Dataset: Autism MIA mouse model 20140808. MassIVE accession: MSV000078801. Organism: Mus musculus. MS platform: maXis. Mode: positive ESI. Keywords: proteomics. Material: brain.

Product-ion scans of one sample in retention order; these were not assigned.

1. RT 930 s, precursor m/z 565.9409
m/z: 203.1003; 217.1061; 223.0144; 315.3423; 344.1167; 365.1896; 417.1931; 418.4165; 430.9307; 468.1974; 497.9878; 507.1931; 536.8574; 548.2372; 551.3191; 553.5110; 559.6376; 561.8083; 563.0013; 563.2956; 563.9359; 563.9814
I: 46; 45; 44; 42; 44; 41; 46; 45; 55; 43; 45; 57; 52; 42; 46; 45; 43; 48; 42; 42; 88; 100

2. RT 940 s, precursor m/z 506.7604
m/z: 120.0892; 132.0804; 174.0594; 184.1603; 215.1240; 233.0508; 240.1382; 244.1359; 334.1483; 348.1376; 365.1475; 372.0842; 378.9086; 394.6833; 396.1581; 424.6829; 434.9145; 440.9149; 447.8943; 471.8052; 487.1399; 495.7401
I: 78; 76; 98; 95; 76; 79; 87; 76; 94; 100; 87; 78; 78; 79; 86; 87; 86; 86; 79; 79; 86; 81

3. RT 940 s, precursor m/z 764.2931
m/z: 147.0796; 312.1587; 421.2355; 424.8510; 491.2521; 545.0381; 547.2408; 584.7982; 608.7302; 632.7971; 634.7293; 651.6431; 667.0063; 679.3574; 691.7433; 704.3625; 717.5059; 720.0328; 725.5659; 730.8298; 740.8681; 764.2971
I: 42; 35; 39; 42; 45; 46; 42; 49; 47; 55; 47; 39; 50; 46; 35; 41; 35; 39; 44; 44; 47; 100

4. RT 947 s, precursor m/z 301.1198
m/z: 140.9922; 151.0148; 152.0722; 162.9184; 182.9319; 194.9097; 199.0932; 201.0029; 203.0175; 206.9123; 218.8940; 220.9286; 227.0830; 229.0409; 241.9288; 245.7605; 248.9284; 276.1212; 284.9904; 286.2641; 287.9149; 301.1179
I: 26; 23; 34; 32; 25; 26; 31; 23; 29; 23; 29; 28; 29; 23; 24; 25; 26; 27; 26; 25; 33; 100

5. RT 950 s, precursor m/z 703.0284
m/z: 105.0671; 136.0750; 157.1355; 171.0867; 175.0735; 184.0955; 246.2125; 288.1375; 454.2669; 472.4877; 491.5913; 544.2815; 611.4214; 613.7444; 621.2650; 646.3644; 650.3796; 667.2629; 689.3655; 693.2501; 701.3488; 703.0369
I: 84; 75; 81; 86; 75; 78; 70; 89; 92; 97; 86; 72; 70; 89; 78; 78; 80; 72; 87; 78; 100; 86

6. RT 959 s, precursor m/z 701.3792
m/z: 126.0537; 175.1105; 187.1026; 227.0562; 228.1271; 297.2410; 314.6611; 392.7226; 467.2513; 469.8682; 473.7555; 493.9534; 528.8430; 542.2428; 573.2910; 596.8528; 655.8482; 674.7117; 691.3412; 698.0707; 699.7359; 701.3758
I: 81; 52; 62; 54; 48; 65; 57; 57; 50; 78; 68; 75; 53; 54; 52; 55; 58; 50; 49; 55; 57; 100

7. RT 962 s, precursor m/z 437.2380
m/z: 103.0528; 120.0824; 130.0654; 183.0983; 223.1504; 264.0983; 273.8751; 303.0415; 320.0197; 357.4103; 366.9883; 367.8649; 370.0076; 377.9289; 383.1266; 390.1291; 398.1904; 410.3563; 412.8817; 424.2070; 432.1812; 437.2375
I: 22; 21; 32; 23; 24; 24; 21; 26; 23; 24; 28; 29; 22; 22; 21; 21; 23; 21; 21; 33; 27; 100

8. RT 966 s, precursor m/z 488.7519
m/z: 50.9675; 112.0869; 143.1085; 163.9658; 201.0818; 214.0521; 294.1703; 325.6618; 326.1177; 329.1302; 349.6866; 352.1152; 378.8579; 387.8474; 432.6658; 456.1764; 458.8644; 460.9668; 463.9944; 464.8797; 473.7380; 474.2402
I: 43; 43; 42; 51; 43; 42; 45; 45; 45; 42; 45; 45; 42; 44; 54; 46; 44; 59; 61; 100; 61; 47

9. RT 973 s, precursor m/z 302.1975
m/z: 104.9998; 142.0115; 144.1020; 149.0466; 154.0327; 158.1266; 182.9774; 193.8975; 198.9612; 200.0847; 212.9275; 217.0474; 226.0591; 230.9223; 233.9053; 240.9429; 243.9431; 268.0035; 273.3326; 281.9101; 292.0151; 302.1934
I: 26; 29; 24; 31; 26; 24; 24; 28; 26; 28; 24; 27; 25; 24; 28; 30; 31; 32; 26; 24; 26; 100

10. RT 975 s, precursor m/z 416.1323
m/z: 111.0863; 116.0767; 136.0618; 148.0555; 216.9711; 233.0729; 240.1597; 327.1525; 334.9382; 350.8810; 352.1635; 356.8810; 358.8935; 371.4400; 376.9057; 377.4271; 379.0474; 383.9644; 397.9450; 406.7276; 414.0387; 416.1262
I: 40; 47; 35; 40; 38; 30; 33; 39; 40; 45; 38; 45; 40; 53; 33; 35; 34; 32; 33; 33; 32; 100

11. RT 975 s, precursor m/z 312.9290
m/z: 102.0863; 156.8889; 174.0672; 175.9006; 178.0379; 204.9661; 221.0260; 225.1304; 230.9406; 250.9118; 258.0680; 258.9040; 271.0560; 274.0203; 276.9019; 279.9606; 281.0562; 290.1527; 290.9086; 294.9182; 310.9084; 312.9282
I: 27; 28; 27; 33; 26; 31; 28; 28; 35; 36; 27; 28; 30; 26; 82; 36; 36; 41; 37; 100; 28; 75

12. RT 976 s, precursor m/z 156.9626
m/z: 97.9561; 97.9738; 102.9662; 106.9631; 106.9890; 109.0253; 114.0313; 115.9695; 116.0153; 116.9755; 117.9826; 124.0236; 124.9753; 124.9977; 128.0282; 130.0362; 133.0144; 133.9796; 134.9709; 142.9787; 144.9819; 145.0322
I: 61; 26; 25; 32; 24; 37; 28; 60; 40; 48; 33; 32; 42; 29; 34; 34; 37; 100; 27; 28; 31; 33

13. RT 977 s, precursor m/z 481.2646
m/z: 50.0489; 163.0198; 164.9653; 178.0459; 203.8545; 220.0810; 256.1263; 284.1281; 313.0403; 332.1418; 332.8633; 366.3148; 383.1426; 384.8961; 394.4737; 419.2501; 442.6659; 443.0843; 446.1283; 468.6960; 479.7378; 481.2601
I: 18; 13; 13; 14; 14; 16; 15; 15; 16; 12; 15; 13; 17; 12; 18; 14; 16; 20; 15; 15; 20; 100

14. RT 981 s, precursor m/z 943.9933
m/z: 127.0514; 143.0800; 174.1435; 202.1180; 226.1223; 283.1472; 411.2197; 458.2429; 506.2574; 561.9778; 594.8190; 685.0033; 687.3055; 744.3582; 782.4124; 783.3583; 815.1186; 851.9617; 879.1936; 891.6843; 905.7944; 931.4500
I: 100; 81; 87; 75; 71; 75; 87; 86; 79; 71; 75; 73; 73; 83; 73; 97; 86; 87; 84; 78; 81; 73

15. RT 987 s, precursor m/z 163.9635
m/z: 100.9843; 104.8716; 115.1232; 115.9696; 118.9609; 127.9652; 128.0191; 129.0065; 130.0566; 132.0826; 133.9772; 134.9409; 137.9464; 141.9571; 142.9877; 143.9780; 148.0192; 148.9860; 151.9986; 154.0032; 162.1274; 163.9606
I: 26; 20; 28; 100; 15; 17; 31; 27; 32; 26; 56; 27; 25; 28; 41; 30; 26; 18; 27; 31; 29; 32

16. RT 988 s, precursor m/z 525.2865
m/z: 136.0749; 165.1414; 173.1187; 183.1819; 196.0520; 216.1369; 294.8865; 301.8797; 320.1266; 336.0925; 341.3807; 354.1586; 392.8480; 401.1681; 418.7248; 451.8582; 460.2363; 469.4709; 499.0878; 500.4792; 504.1514; 525.2846
I: 13; 14; 11; 11; 11; 11; 13; 13; 11; 15; 11; 11; 15; 10; 13; 13; 11; 13; 16; 14; 12; 100

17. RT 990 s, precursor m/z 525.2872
m/z: 170.1441; 192.1105; 204.0820; 258.0460; 260.8839; 270.1601; 348.0919; 367.7974; 402.2013; 404.9856; 419.7070; 423.2177; 438.8552; 441.3205; 452.7897; 473.8207; 486.5746; 515.2500; 517.2244; 518.2152; 523.2201; 525.2863
I: 15; 12; 13; 11; 11; 12; 12; 12; 12; 15; 13; 11; 11; 14; 12; 12; 16; 11; 17; 12; 11; 100

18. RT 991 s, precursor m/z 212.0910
m/z: 106.9633; 115.9635; 124.9705; 133.9290; 133.9794; 142.9917; 143.9998; 149.9856; 154.0159; 154.0751; 154.9550; 163.0838; 169.0205; 170.0095; 184.1257; 189.9643; 191.9399; 192.9219; 193.9673; 198.9618; 200.9469; 205.0150
I: 34; 37; 79; 40; 100; 63; 30; 32; 36; 31; 37; 33; 31; 31; 40; 31; 73; 37; 43; 35; 40; 34

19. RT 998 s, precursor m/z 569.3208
m/z: 109.0919; 133.0650; 136.0590; 136.0775; 169.1004; 322.8119; 330.1774; 344.2052; 350.2336; 406.9246; 439.5259; 457.2688; 475.1979; 480.8628; 482.7440; 490.9220; 491.1732; 501.5039; 545.2661; 562.8268; 566.7064; 569.3143
I: 14; 14; 17; 21; 16; 15; 15; 17; 16; 18; 16; 17; 16; 15; 15; 20; 14; 19; 15; 21; 16; 100

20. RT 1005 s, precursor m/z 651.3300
m/z: 131.0815; 201.1271; 224.1086; 251.0981; 266.1485; 286.1836; 288.1143; 339.2173; 367.1493; 381.2074; 455.2302; 464.2604; 494.0420; 509.5425; 553.0528; 563.7878; 603.3414; 633.8137; 634.3544; 643.8048; 647.8475; 649.3345
I: 55; 48; 61; 49; 49; 54; 47; 52; 53; 47; 70; 57; 50; 67; 55; 100; 66; 50; 54; 57; 53; 57

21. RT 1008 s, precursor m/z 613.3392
m/z: 112.0778; 242.0805; 262.1443; 308.1555; 316.1726; 350.8404; 371.7356; 375.0939; 464.7960; 493.6795; 518.0883; 527.6457; 532.1131; 535.5635; 541.1137; 550.3063; 556.9970; 557.7153; 560.8660; 593.1907; 610.2700; 613.3310
I: 25; 24; 25; 26; 30; 25; 24; 28; 24; 38; 30; 30; 29; 32; 28; 26; 26; 24; 26; 24; 35; 100

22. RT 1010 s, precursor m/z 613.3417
m/z: 105.0653; 142.0781; 157.0909; 169.0461; 231.0497; 305.1193; 329.1485; 341.2272; 344.1905; 384.4404; 424.8145; 435.2924; 447.2511; 456.1979; 484.7627; 504.7242; 517.2695; 528.0569; 546.2463; 554.2551; 611.7911; 613.3443
I: 28; 20; 27; 23; 24; 24; 26; 27; 22; 26; 24; 22; 23; 23; 24; 25; 23; 31; 23; 20; 25; 100

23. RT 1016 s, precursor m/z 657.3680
m/z: 129.1038; 199.0710; 254.0877; 280.0575; 299.1813; 300.0762; 344.3566; 345.1799; 353.1610; 385.1465; 438.2306; 452.2652; 494.3647; 516.8083; 521.7565; 565.9353; 574.8539; 581.3178; 603.0093; 626.2720; 647.3364; 657.3675
I: 45; 50; 50; 41; 41; 41; 47; 42; 47; 42; 43; 50; 45; 42; 52; 43; 52; 50; 47; 60; 50; 100

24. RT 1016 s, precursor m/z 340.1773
m/z: 125.0000; 136.0637; 137.0442; 145.0851; 159.0911; 185.0386; 214.9318; 245.0349; 265.0888; 278.9059; 279.0169; 279.9211; 290.9059; 295.9706; 297.8654; 299.9074; 300.8934; 302.9489; 304.9110; 320.1090; 321.0744; 340.1761
I: 31; 40; 43; 32; 34; 42; 31; 42; 31; 30; 35; 32; 36; 31; 39; 34; 36; 42; 28; 28; 37; 100

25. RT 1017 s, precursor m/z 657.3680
m/z: 127.0895; 146.0662; 150.0609; 155.0860; 167.0792; 204.0989; 211.2048; 215.0920; 227.1070; 252.1325; 280.1937; 283.0468; 386.1107; 446.9355; 479.9386; 498.3337; 523.5654; 530.2294; 594.7607; 611.5793; 629.9594; 657.3622
I: 44; 54; 45; 42; 43; 45; 43; 45; 45; 44; 40; 42; 45; 55; 44; 44; 43; 43; 55; 44; 51; 100

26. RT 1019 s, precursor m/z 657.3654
m/z: 102.0502; 114.0483; 129.1014; 132.1033; 173.0901; 226.1102; 226.1341; 251.1262; 315.1973; 428.8278; 453.7673; 459.3118; 514.2525; 577.7940; 577.8370; 578.7647; 581.8256; 590.7665; 598.8070; 655.3032; 655.3846; 657.3649
I: 40; 43; 39; 41; 45; 40; 35; 40; 40; 39; 55; 35; 54; 35; 35; 36; 35; 35; 35; 40; 41; 100

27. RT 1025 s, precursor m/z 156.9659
m/z: 88.9559; 106.9636; 107.0061; 110.0283; 113.9611; 116.9738; 118.0581; 121.0060; 124.9747; 125.9821; 128.9862; 130.8559; 133.0441; 133.9770; 134.9404; 136.9299; 138.9547; 142.9832; 143.9922; 146.0546; 147.0168; 147.0698
I: 34; 41; 33; 29; 24; 39; 24; 33; 74; 41; 71; 24; 25; 78; 32; 36; 32; 100; 40; 42; 33; 29

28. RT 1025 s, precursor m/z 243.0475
m/z: 53.9134; 75.0962; 107.0472; 132.1039; 135.0747; 139.0367; 162.9333; 162.9943; 164.9779; 166.9452; 170.9591; 174.9786; 179.9212; 185.9019; 187.0342; 195.9128; 206.9034; 218.9024; 230.9252; 231.9326; 239.9363; 243.0472
I: 20; 17; 20; 20; 24; 20; 16; 16; 19; 16; 19; 16; 17; 16; 17; 17; 21; 23; 19; 20; 19; 100

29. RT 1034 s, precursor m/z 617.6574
m/z: 106.0460; 212.1454; 226.1295; 249.1015; 311.0670; 358.9999; 361.2111; 368.1639; 369.2215; 386.1935; 410.8334; 418.7303; 446.0707; 480.4842; 524.9413; 547.2653; 567.3275; 570.9233; 581.2321; 602.7805; 614.2585; 617.6571
I: 46; 37; 100; 47; 35; 48; 43; 48; 43; 44; 37; 52; 41; 57; 40; 38; 49; 40; 35; 44; 38; 47

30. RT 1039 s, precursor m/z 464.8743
m/z: 142.0288; 145.0009; 146.0035; 170.0634; 179.0447; 217.0266; 264.0952; 298.7130; 308.0944; 311.1256; 334.1233; 334.2105; 341.6748; 373.1394; 381.8397; 386.8802; 390.9428; 391.8201; 395.1658; 399.0085; 455.1147; 463.2317
I: 43; 43; 39; 42; 100; 43; 42; 44; 54; 42; 50; 42; 54; 41; 39; 63; 45; 64; 40; 53; 43; 49

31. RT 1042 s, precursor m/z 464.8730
m/z: 69.0177; 130.0475; 139.1053; 144.0138; 210.9793; 250.1627; 266.1287; 267.0215; 304.8480; 305.8488; 306.9173; 308.0880; 309.0982; 332.8671; 346.1517; 368.1057; 371.1986; 382.8820; 386.1299; 405.3652; 446.2134; 451.7023
I: 22; 18; 22; 18; 21; 23; 18; 18; 23; 20; 21; 100; 29; 22; 18; 20; 19; 21; 27; 19; 20; 25

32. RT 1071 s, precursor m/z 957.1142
m/z: 169.0952; 204.0921; 212.0929; 278.0941; 438.7132; 439.3715; 507.1839; 507.5378; 528.2303; 544.2727; 556.7294; 605.8100; 619.9083; 721.3143; 762.8354; 769.9808; 857.3911; 863.1475; 869.7851; 931.9475; 933.2410; 949.0282
I: 58; 64; 58; 48; 54; 88; 100; 90; 48; 61; 65; 65; 62; 48; 49; 93; 55; 59; 52; 80; 52; 58

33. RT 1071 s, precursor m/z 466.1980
m/z: 105.0692; 224.1052; 252.0691; 294.8594; 314.1108; 317.1135; 329.1300; 331.8919; 337.0193; 337.8448; 340.0157; 358.1555; 362.4016; 369.4002; 384.0423; 389.1388; 394.8767; 399.0604; 406.1904; 427.1615; 452.2011; 466.1991
I: 42; 43; 44; 54; 44; 45; 40; 51; 47; 44; 43; 43; 51; 46; 41; 47; 45; 39; 44; 40; 51; 100

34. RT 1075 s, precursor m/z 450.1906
m/z: 116.0683; 136.0729; 169.0202; 199.0709; 274.9397; 276.0255; 282.9131; 287.9218; 303.1391; 304.1151; 320.9888; 327.1312; 345.0431; 346.8738; 377.2072; 386.8457; 391.1912; 391.3485; 394.9917; 398.4056; 425.1341; 450.1949
I: 46; 46; 49; 50; 45; 42; 44; 54; 44; 69; 40; 42; 42; 62; 40; 45; 42; 49; 44; 51; 44; 100

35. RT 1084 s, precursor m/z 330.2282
m/z: 109.0980; 127.1209; 133.0879; 143.0729; 156.8815; 172.9568; 176.9572; 226.0983; 227.8958; 251.9115; 264.9041; 268.8998; 271.1544; 275.0352; 278.0841; 282.1409; 289.9043; 296.8947; 312.0948; 312.2600; 313.3713; 330.2286
I: 18; 24; 22; 27; 19; 20; 24; 21; 29; 23; 20; 28; 25; 18; 26; 18; 29; 22; 20; 18; 25; 100

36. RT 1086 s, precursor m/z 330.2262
m/z: 56.0096; 109.1021; 127.1095; 157.0109; 185.1167; 198.1011; 221.9315; 234.9465; 242.0709; 260.9123; 268.9289; 269.9211; 273.8885; 280.0969; 280.9661; 290.8813; 294.8867; 297.8820; 308.8846; 308.9340; 314.8723; 330.2245
I: 22; 36; 24; 25; 29; 37; 28; 21; 25; 30; 36; 22; 22; 28; 29; 21; 28; 22; 30; 28; 25; 100

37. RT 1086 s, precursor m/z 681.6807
m/z: 124.1033; 129.1036; 158.0991; 213.1249; 373.1511; 423.4869; 427.2312; 440.1967; 493.2989; 496.8251; 516.8165; 538.1335; 544.2767; 598.7092; 663.7130; 678.3124; 678.8026; 679.2948; 679.3757; 679.4140; 679.6625; 680.0138
I: 37; 36; 37; 33; 37; 34; 38; 36; 38; 36; 36; 40; 33; 33; 36; 31; 39; 33; 30; 32; 40; 100

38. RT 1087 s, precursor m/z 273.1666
m/z: 110.9731; 125.0932; 136.0750; 137.1138; 155.0982; 158.9052; 165.0240; 198.9298; 205.0343; 208.9508; 214.9080; 216.9402; 230.9314; 231.9115; 232.0629; 234.9488; 235.9393; 248.9720; 257.9684; 271.1049; 271.2392; 273.1685
I: 23; 32; 23; 26; 28; 25; 30; 63; 25; 29; 31; 62; 25; 32; 24; 87; 25; 37; 47; 29; 24; 100

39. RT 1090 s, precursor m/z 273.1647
m/z: 130.9311; 134.9409; 134.9570; 170.9619; 171.9279; 172.1704; 189.9337; 193.9475; 198.9294; 198.9628; 204.9149; 214.9315; 215.1385; 216.9419; 216.9791; 226.9721; 232.9333; 234.0149; 234.9512; 251.9303; 252.9191; 252.9596
I: 34; 23; 24; 29; 29; 23; 28; 23; 100; 29; 25; 36; 27; 42; 23; 27; 45; 23; 89; 26; 25; 27

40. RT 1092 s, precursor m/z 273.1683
m/z: 104.1033; 134.9363; 185.9104; 198.9327; 209.9756; 210.9853; 216.9376; 221.9339; 226.9363; 230.9136; 231.9693; 232.9152; 234.9513; 236.9719; 237.9390; 239.9442; 240.9155; 242.9091; 244.9382; 252.9608; 269.0074; 273.1649
I: 29; 26; 31; 49; 25; 25; 46; 28; 24; 29; 33; 31; 100; 24; 31; 32; 27; 23; 23; 64; 24; 54

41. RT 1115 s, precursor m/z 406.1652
m/z: 135.0033; 158.0843; 178.9440; 229.9688; 232.9334; 235.1145; 264.1894; 308.0752; 316.3423; 327.8816; 337.8561; 347.1257; 347.2924; 348.7911; 358.8900; 363.2731; 382.9368; 383.6531; 386.0599; 386.8613; 393.1995; 394.1977
I: 70; 79; 54; 100; 68; 68; 77; 55; 61; 68; 58; 85; 56; 75; 58; 56; 61; 59; 59; 77; 82; 68

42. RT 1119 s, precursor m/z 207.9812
m/z: 120.0846; 120.9556; 128.9837; 134.9396; 143.9826; 146.9950; 150.9436; 156.9734; 156.9958; 159.0254; 161.9551; 166.9527; 174.9496; 174.9871; 182.0800; 182.9262; 184.9589; 188.0363; 190.9707; 191.9116; 203.0742; 206.0291
I: 44; 31; 31; 33; 44; 33; 48; 36; 32; 37; 35; 74; 36; 100; 38; 33; 71; 32; 34; 32; 36; 31

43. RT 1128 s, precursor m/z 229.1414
m/z: 121.9529; 134.9455; 139.9622; 145.9340; 158.9740; 164.9220; 171.0946; 173.9335; 174.9026; 174.9210; 174.9420; 174.9683; 176.9095; 182.0079; 188.0202; 191.9395; 192.9593; 209.9253; 212.1015; 214.9374; 216.9389; 229.1388
I: 44; 31; 39; 35; 39; 40; 32; 43; 38; 32; 38; 35; 38; 34; 36; 33; 41; 39; 32; 37; 32; 100

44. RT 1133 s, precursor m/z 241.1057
m/z: 134.9362; 138.9665; 144.0209; 155.0264; 173.0429; 174.9807; 184.9815; 193.9474; 198.1403; 200.9252; 202.9300; 208.7727; 212.0725; 213.0378; 216.9535; 217.1029; 218.0562; 218.9526; 219.9630; 221.0260; 226.1011; 236.9595
I: 68; 76; 57; 50; 69; 51; 73; 76; 60; 60; 57; 63; 62; 81; 54; 63; 59; 100; 57; 65; 63; 78

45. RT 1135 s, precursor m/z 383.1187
m/z: 109.1042; 169.9209; 187.9602; 251.9050; 273.0041; 274.1190; 276.9940; 293.1717; 299.8966; 303.8906; 313.2127; 314.9218; 324.8475; 331.2039; 335.0656; 346.0370; 348.2117; 353.3735; 356.8772; 364.8549; 375.6830; 383.1196
I: 44; 40; 36; 39; 34; 38; 32; 34; 32; 34; 31; 34; 32; 30; 42; 34; 37; 31; 43; 44; 33; 100

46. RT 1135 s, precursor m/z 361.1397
m/z: 114.0441; 137.0836; 200.0888; 213.0953; 222.9370; 228.0843; 255.1053; 256.1136; 258.9217; 263.8823; 273.1231; 274.1356; 276.9014; 283.1111; 291.0714; 294.8766; 301.1169; 314.3506; 333.1441; 348.0189; 351.3729; 361.1375
I: 35; 30; 44; 53; 29; 28; 68; 36; 35; 36; 100; 29; 35; 46; 31; 30; 48; 30; 55; 35; 30; 88

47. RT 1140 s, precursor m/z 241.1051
m/z: 112.9954; 129.0472; 136.1122; 152.9514; 156.0284; 156.9338; 157.0310; 164.9322; 167.0920; 174.0332; 178.1017; 180.9583; 184.0174; 199.9921; 200.9437; 203.0945; 209.0698; 209.9409; 218.0526; 225.9996; 227.0618; 241.1029
I: 25; 34; 28; 28; 26; 40; 38; 33; 26; 36; 27; 37; 30; 37; 26; 38; 46; 37; 32; 34; 38; 100

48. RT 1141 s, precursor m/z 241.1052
m/z: 96.1031; 120.0740; 121.0865; 135.0356; 149.0322; 154.0353; 155.9886; 173.0404; 175.0341; 178.9625; 179.9881; 193.1121; 197.9546; 200.9465; 202.9471; 203.9142; 209.0459; 218.0553; 222.0502; 225.9667; 239.1163; 241.1025
I: 32; 33; 37; 39; 32; 39; 36; 39; 39; 32; 36; 34; 48; 35; 34; 35; 36; 42; 44; 39; 38; 100

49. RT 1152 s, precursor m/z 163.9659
m/z: 97.9568; 101.0324; 109.9389; 115.9655; 116.9311; 120.9691; 122.0540; 124.9731; 128.0486; 130.0636; 130.9973; 131.0565; 133.9785; 134.9359; 139.0160; 139.0535; 142.0308; 142.9868; 144.0101; 145.9462; 145.9822; 146.9738
I: 61; 36; 23; 59; 22; 25; 25; 82; 30; 27; 26; 29; 100; 24; 28; 34; 32; 63; 32; 34; 31; 26

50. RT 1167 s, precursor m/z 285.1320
m/z: 144.9601; 168.0235; 202.8533; 215.9469; 216.9532; 218.9288; 224.9303; 229.0495; 234.9474; 249.8983; 250.9232; 251.0942; 251.9015; 255.9796; 260.9249; 260.9891; 261.9116; 264.0110; 268.1596; 269.9135; 270.8920; 283.2302
I: 50; 62; 35; 35; 52; 32; 41; 43; 100; 62; 44; 51; 49; 42; 37; 37; 38; 46; 52; 57; 48; 39

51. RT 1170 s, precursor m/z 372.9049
m/z: 158.0192; 198.9500; 206.0122; 241.8668; 259.1488; 276.1144; 280.8462; 284.9164; 291.0985; 321.2094; 330.8819; 336.8807; 337.2165; 339.8763; 339.9130; 341.3700; 346.8793; 349.8835; 350.8996; 354.8800; 359.4436; 359.9679
I: 32; 35; 38; 34; 44; 50; 39; 32; 32; 38; 33; 100; 33; 40; 38; 39; 34; 33; 45; 86; 39; 45

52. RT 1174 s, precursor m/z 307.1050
m/z: 115.9547; 149.0638; 168.9685; 194.9097; 197.0643; 198.9250; 216.9391; 226.9303; 228.1240; 234.9526; 238.0782; 248.9222; 258.8034; 260.9672; 274.9132; 275.0418; 287.8880; 288.9573; 292.2398; 296.9325; 305.1407; 305.1792
I: 42; 37; 34; 43; 31; 34; 31; 42; 36; 34; 31; 33; 31; 31; 37; 33; 36; 35; 43; 38; 100; 39

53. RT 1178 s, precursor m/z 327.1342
m/z: 98.0189; 121.0585; 182.0881; 194.9093; 198.9274; 211.9594; 212.9245; 212.9564; 214.0521; 215.0566; 233.9021; 238.9069; 242.9099; 251.1479; 255.8779; 264.9004; 270.9280; 282.9259; 290.8985; 309.9026; 324.1273; 327.1353
I: 43; 29; 25; 28; 30; 33; 31; 27; 28; 25; 28; 24; 34; 24; 28; 33; 24; 37; 24; 31; 24; 100

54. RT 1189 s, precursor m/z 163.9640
m/z: 80.8903; 97.9578; 106.9632; 110.9771; 112.9570; 115.0557; 115.9630; 119.0344; 124.9729; 125.9964; 130.0620; 132.0778; 133.9805; 134.9498; 140.0560; 142.9835; 143.0320; 143.0725; 143.9873; 152.0429; 153.9782; 160.0777
I: 45; 51; 50; 53; 46; 48; 54; 36; 51; 54; 50; 36; 100; 43; 50; 47; 47; 40; 46; 59; 50; 44

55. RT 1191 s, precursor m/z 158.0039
m/z: 97.9608; 100.8884; 104.0830; 106.9651; 106.9900; 107.0104; 115.9632; 116.9749; 118.0258; 120.0587; 124.9725; 124.9999; 125.9733; 133.9802; 134.9478; 138.9501; 142.9858; 143.9789; 148.0071
I: 32; 15; 20; 25; 24; 19; 20; 21; 4; 20; 31; 15; 24; 100; 26; 21; 57; 27; 23

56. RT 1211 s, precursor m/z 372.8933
m/z: 109.0980; 152.9488; 223.9415; 263.0849; 268.8833; 290.2441; 300.8995; 302.0976; 318.8651; 319.8743; 321.3911; 327.9009; 330.1516; 330.3902; 338.8761; 348.8687; 352.9138; 353.2128; 354.8857; 355.8882; 356.8875; 372.8963
I: 31; 29; 21; 29; 21; 37; 28; 30; 33; 23; 34; 31; 25; 29; 21; 20; 21; 31; 100; 42; 45; 33

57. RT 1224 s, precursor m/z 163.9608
m/z: 97.9522; 98.9584; 101.9940; 103.0551; 110.0410; 115.9719; 116.9611; 120.0892; 124.9727; 128.0530; 129.0472; 132.0759; 133.9801; 134.9386; 135.9778; 137.0884; 138.0726; 138.9455; 142.9873; 144.0020; 145.9485; 157.0211
I: 34; 47; 32; 39; 59; 39; 40; 24; 100; 21; 38; 33; 50; 46; 31; 34; 40; 36; 41; 40; 43; 46

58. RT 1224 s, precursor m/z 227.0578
m/z: 71.9002; 100.9204; 104.9572; 118.9263; 118.9632; 126.9662; 138.9549; 139.0041; 144.9245; 149.0468; 156.9698; 157.9898; 164.9425; 166.9589; 170.9594; 184.9411; 184.9705; 185.9692; 196.9248; 200.9465; 205.1400; 207.9859
I: 31; 31; 27; 25; 34; 38; 30; 48; 38; 34; 64; 38; 41; 65; 39; 41; 100; 39; 43; 34; 43; 35

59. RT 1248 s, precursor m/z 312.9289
m/z: 136.0495; 174.9077; 175.9533; 182.0641; 193.0705; 199.0845; 200.1044; 228.1266; 234.8673; 234.9191; 236.0878; 238.1148; 258.9088; 259.8973; 269.1293; 276.9097; 290.8948; 294.9168; 295.9495; 296.9355; 309.9239; 312.9293
I: 15; 18; 19; 15; 16; 19; 15; 15; 15; 15; 19; 15; 19; 16; 33; 37; 18; 100; 21; 17; 15; 39

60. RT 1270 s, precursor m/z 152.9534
m/z: 109.9949; 116.9286; 118.9195; 121.0366; 131.9999; 134.9414; 135.0966; 136.9461; 137.0532; 152.9511
I: 25; 27; 26; 31; 34; 100; 35; 33; 31; 19

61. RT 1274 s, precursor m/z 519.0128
m/z: 144.0852; 211.2015; 215.8183; 240.2180; 282.1570; 300.1064; 312.1118; 349.3774; 395.1647; 435.8972; 447.3803; 448.2850; 465.7685; 478.9711; 495.9607; 498.7190; 507.4964; 507.9669; 516.4815; 516.7572; 517.2591; 517.2952
I: 62; 57; 72; 60; 53; 60; 50; 82; 54; 79; 68; 79; 65; 57; 78; 63; 59; 82; 53; 96; 88; 100

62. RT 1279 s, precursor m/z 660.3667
m/z: 120.0784; 131.8794; 133.0695; 303.1910; 320.0631; 343.2245; 390.3578; 479.8254; 511.9869; 520.5850; 524.7400; 525.8064; 532.7553; 551.7625; 559.8350; 600.2873; 612.8832; 617.7812; 624.7448; 625.7791; 646.7644; 658.8663
I: 72; 60; 100; 86; 60; 68; 56; 72; 56; 67; 63; 61; 60; 67; 56; 70; 93; 61; 60; 61; 58; 67

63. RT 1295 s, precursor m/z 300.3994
m/z: 101.0163; 137.1140; 149.1391; 178.9440; 185.1061; 190.9409; 191.0728; 199.9837; 214.9725; 218.8852; 221.9228; 230.9257; 231.9360; 232.9668; 234.9986; 253.2419; 266.9989; 276.9413; 279.9208; 281.2632; 285.2725; 290.8884
I: 100; 25; 45; 40; 27; 27; 27; 32; 25; 40; 29; 69; 40; 28; 34; 25; 36; 34; 43; 33; 32; 34
